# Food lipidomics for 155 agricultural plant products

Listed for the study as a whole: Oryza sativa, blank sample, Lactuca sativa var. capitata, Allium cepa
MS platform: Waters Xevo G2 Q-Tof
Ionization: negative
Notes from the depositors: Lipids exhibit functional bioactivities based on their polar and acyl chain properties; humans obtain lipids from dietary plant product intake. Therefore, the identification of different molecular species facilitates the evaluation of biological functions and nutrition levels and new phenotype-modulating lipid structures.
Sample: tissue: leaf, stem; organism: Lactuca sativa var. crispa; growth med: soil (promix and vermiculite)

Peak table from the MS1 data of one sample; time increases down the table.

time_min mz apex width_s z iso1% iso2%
11.76 197.810 2.1e2 1 - - -
11.76 221.843 1.6e2 2 - - -
11.76 755.427 2.1e2 2 - - -
11.77 698.480 1.9e2 1 - - -
11.78 485.277 2.4e2 3 - - -
11.78 107.027 1.7e2 3 - - -
11.78 669.449 5.9e2 2 - - -
11.79 673.480 4.7e2 3 - - -
11.79 127.050 2.1e2 3 - - -
11.79 142.881 1.8e2 4 - - -
11.79 698.492 1.7e2 1 - - -
11.79 697.471 4.1e2 3 - - -
11.79 320.711 2.8e2 1 - - -
11.81 144.884 3.9e2 3 - - -
11.81 158.974 4.6e2 3 - - -
11.82 670.455 3.5e2 4 - - -
11.82 952.540 2.5e2 1 - - -
11.82 672.469 5.0e2 2 - - -
11.83 320.716 3.6e2 3 - - -
11.84 100.935 5.5e2 4 - - -
11.84 197.806 2.2e2 2 - - -
11.85 697.481 6.7e2 5 - - -
11.85 106.042 3.3e2 6 - - -
11.85 734.464 3.2e2 2 - - -
11.85 112.998 2.4e2 1 - - -
11.85 791.424 2.2e2 2 - - -
11.85 142.884 2.3e2 3 - - -
11.85 753.418 1.8e2 3 - - -
11.86 134.038 2.1e2 2 - - -
11.86 124.055 2.0e2 2 - - -
11.87 136.048 2.4e2 2 - - -
11.87 692.430 2.0e2 1 - - -
11.87 121.044 2.1e2 1 - - -
11.87 673.484 3.6e2 2 1 45 -
11.88 322.727 2.4e2 4 - - -
11.88 318.716 2.0e2 1 - - -
11.88 159.976 1.7e2 2 - - -
11.89 699.500 3.4e2 1 - - -
11.89 694.458 4.5e2 3 - - -
11.89 697.490 3.8e2 3 - - -
11.90 756.436 1.7e2 2 - - -
11.90 698.475 1.6e2 3 - - -
11.90 322.720 3.2e2 3 - - -
11.91 123.052 2.0e2 2 - - -
11.91 672.469 5.2e2 4 - - -
11.91 187.947 2.3e2 2 - - -
11.92 139.008 1.9e2 3 - - -
11.93 693.450 6.0e2 1 - - -
11.93 699.499 3.4e2 2 - - -
11.93 109.043 6.6e2 2 - - -
11.93 124.053 1.8e2 3 - - -
11.93 769.438 1.8e2 3 - - -
11.94 697.478 4.4e2 5 - - -
11.94 673.478 3.7e2 4 - - -
11.94 485.284 1.8e2 4 - - -
11.95 138.022 3.2e2 2 - - -
11.95 123.054 1.7e2 4 - - -
11.95 324.709 2.5e2 3 - - -
11.95 780.441 2.3e2 3 - - -
11.95 753.432 2.2e2 2 - - -
11.96 146.964 5.0e2 1 - - -
11.96 120.059 2.5e2 1 - - -
11.97 669.447 5.9e2 2 - - -
11.98 672.469 7.1e2 2 - - -
11.98 694.451 4.4e2 9 - - -
11.98 197.810 2.4e2 7 - - -
11.98 780.457 1.7e2 2 - - -
11.99 691.438 3.2e2 2 - - -
11.99 698.473 2.5e2 1 - - -
11.99 791.426 1.7e2 3 - - -
12.00 697.481 5.3e2 3 - - -
12.00 674.483 2.2e2 2 - - -
12.00 293.175 1.8e2 2 - - -
12.00 937.520 1.7e2 1 1 86 -
12.01 106.042 2.2e2 2 - - -
12.01 112.997 1.8e2 2 - - -
12.02 937.542 2.0e2 1 - - -
12.03 146.964 2.7e2 2 - - -
12.03 123.053 1.9e2 2 - - -
12.03 157.934 1.6e2 2 - - -
12.04 757.465 2.1e2 2 - - -
12.04 144.881 4.1e2 1 - - -
12.04 101.935 2.0e2 2 - - -
12.06 106.042 2.3e2 1 - - -
12.06 692.445 2.2e2 2 - - -
12.07 100.934 6.9e2 2 - - -
12.07 119.943 2.9e2 2 - - -
12.07 142.881 1.8e2 2 - - -
12.07 669.454 6.4e2 9 - - -
12.07 672.473 6.3e2 4 - - -
12.07 148.048 2.0e2 1 - - -
12.08 734.459 2.2e2 2 - - -
12.08 670.449 3.7e2 2 - - -
12.08 793.402 1.9e2 2 - - -
12.08 937.516 4.5e2 1 - - -
12.08 123.059 2.9e2 2 - - -
12.09 673.475 5.9e2 2 - - -
12.09 758.452 1.9e2 1 - - -
12.10 158.975 5.3e2 3 - - -
12.10 136.053 1.8e2 4 - - -
